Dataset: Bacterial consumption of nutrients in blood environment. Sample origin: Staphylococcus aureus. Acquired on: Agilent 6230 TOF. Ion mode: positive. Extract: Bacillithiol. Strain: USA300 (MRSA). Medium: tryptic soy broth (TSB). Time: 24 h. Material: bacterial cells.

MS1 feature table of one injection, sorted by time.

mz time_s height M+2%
446.264 67 3.2e4 -
478.227 67 2.4e4 -
497.257 67 1.9e4 -
731.497 67 1.4e4 -
483.248 67 1.4e4 -
747.550 67 1.4e4 -
475.288 67 1.3e4 -
806.594 67 1.3e4 -
169.160 68 5.3e4 -
380.344 68 4.5e4 -
453.328 68 4.4e4 -
225.150 68 3.8e4 -
169.124 68 2.9e4 -
501.355 68 2.9e4 -
637.411 68 2.9e4 -
421.358 68 2.8e4 -
123.116 68 2.5e4 -
241.220 68 2.3e4 -
340.234 69 4.8e4 -
155.142 69 3.9e4 -
299.191 69 3.8e4 -
193.162 69 3.8e4 -
457.352 69 3.7e4 -
209.109 69 3.6e4 -
820.598 69 3.6e4 -
157.127 69 2.6e4 -
449.293 69 2.3e4 -
129.056 69 1.5e4 -
458.376 69 1.3e4 -
739.540 69 1.2e4 -
141.093 70 4.3e4 -
161.130 70 2.1e4 -
425.356 70 1.9e4 -
83.060 70 1.2e4 -
754.551 70 1.1e4 -
451.368 71 5.2e4 -
343.221 71 5.1e4 -
141.128 71 5.1e4 -
131.108 71 4.6e4 -
209.160 71 4.5e4 -
